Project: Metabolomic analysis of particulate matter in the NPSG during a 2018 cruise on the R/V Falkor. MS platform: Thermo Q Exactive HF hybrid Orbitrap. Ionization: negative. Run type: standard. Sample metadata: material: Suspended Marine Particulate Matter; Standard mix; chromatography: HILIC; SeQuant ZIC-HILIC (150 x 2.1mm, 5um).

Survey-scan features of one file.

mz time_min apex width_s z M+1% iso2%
335.172 5.95 1.6e5 40 - - -
227.201 5.95 1.0e5 26 - - -
103.039 5.95 9.8e4 23 - - -
134.035 5.98 5.5e5 7 - - -
81.045 5.98 5.5e5 4 - - -
68.013 5.98 5.4e5 9 - - -
163.062 5.98 4.5e5 5 - - -
138.066 5.98 4.1e5 5 - - -
186.078 5.98 3.9e5 8 - - -
147.067 5.98 3.9e5 8 - - -
110.035 5.98 3.7e5 6 - - -
107.024 5.98 3.3e5 6 - - -
133.051 5.98 3.2e5 14 - - -
66.009 5.98 3.1e5 25 - - -
122.035 5.98 3.0e5 18 - - -
134.071 5.98 2.5e5 5 - - -
125.035 5.98 2.2e5 8 - - -
227.342 5.98 2.1e5 15 - - -
121.040 5.98 1.6e5 9 - - -
149.046 5.98 1.4e5 15 - - -
97.040 5.98 1.4e5 15 - - -
100.039 5.98 1.3e5 78 - - -
60.957 5.99 2.6e5 24 - - -
346.872 5.99 1.1e5 6 - - -
215.074 6.01 8.4e4 7 - - -
61.004 6.02 1.4e5 12 - - -
216.089 6.02 1.0e5 9 - - -
241.108 6.02 9.9e4 4 - - -
213.149 6.04 2.8e5 242 - - -
201.113 6.04 1.5e5 183 - - -
89.023 6.05 6.2e5 27 - - -
125.899 6.05 1.2e5 34 - - -
157.086 6.05 7.7e4 7 - - -
161.081 6.07 3.3e5 186 - - -
60.974 6.07 1.5e5 15 - - -
90.009 6.07 1.5e5 15 - - -
133.040 6.07 1.1e5 6 - - -
61.017 6.08 2.1e5 5 - - -
275.114 6.08 1.6e5 8 - - -
257.103 6.08 1.4e5 23 - - -
165.077 6.08 1.1e5 5 - - -
131.090 6.11 1.2e5 24 - - -
65.013 6.13 4.8e5 6 - - -
93.008 6.13 2.2e5 5 - - -
61.009 6.13 1.6e5 16 - - -
85.998 6.13 1.3e5 33 - - -
96.008 6.13 1.3e5 6 - - -
241.108 6.13 1.1e5 17 - - -
108.055 6.13 1.1e5 10 - - -
331.140 6.13 1.0e5 10 - - -
128.034 6.14 7.0e4 9 - - -
61.027 6.16 2.7e5 32 - - -
227.338 6.16 1.9e5 16 - - -
108.019 6.16 1.3e5 8 - - -
257.140 6.16 9.4e4 5 - - -
198.956 6.16 7.2e4 9 - - -
375.203 6.16 6.6e4 8 - - -
273.098 6.17 1.4e5 56 - - -
60.973 6.19 1.8e5 27 - - -
61.006 6.19 1.4e5 22 - - -
60.977 6.19 1.3e5 8 - - -
239.140 6.19 9.8e4 18 - - -
168.004 6.19 9.3e4 20 - - -
190.073 6.19 9.3e4 8 - - -
188.077 6.20 1.5e5 14 - - -
227.129 6.20 1.2e5 9 - - -
117.091 6.20 9.6e4 9 - - -
227.092 6.20 8.4e4 5 - - -
229.108 6.22 1.4e5 93 - - -
148.961 6.22 1.2e5 5 - - -
77.968 6.22 7.5e4 8 - - -
235.119 6.23 1.8e5 32 - - -
113.060 6.23 1.2e5 27 - - -
172.062 6.23 1.2e5 8 - - -
303.145 6.23 1.2e5 22 - - -
121.040 6.23 1.2e5 9 - - -
61.017 6.25 6.1e5 9 - - -
60.967 6.25 5.8e5 14 - - -
103.039 6.25 1.0e5 5 - - -
60.870 6.26 4.8e5 10 - - -
275.150 6.26 9.9e4 5 - - -
227.340 6.28 1.8e5 18 - - -
115.039 6.28 1.3e5 61 - - -
140.985 6.29 1.1e5 14 - - -
305.125 6.29 8.2e4 7 - - -
347.171 6.31 1.7e5 37 - - -
61.009 6.31 1.2e5 16 - - -
185.154 6.31 1.1e5 10 - - -
213.073 6.31 1.1e5 28 - - -
219.124 6.32 1.3e5 42 - - -
107.933 6.32 9.4e4 15 - - -
154.946 6.34 2.0e5 77 - - -
117.055 6.35 1.2e5 15 - - -
137.939 6.35 9.7e4 14 - - -
191.093 6.35 7.9e4 6 - - -
60.870 6.37 4.3e5 5 - - -
247.119 6.37 8.4e4 15 - - -
118.040 6.38 3.2e5 5 - - -
122.035 6.38 2.0e5 14 - - -
127.039 6.38 2.0e5 45 - - -
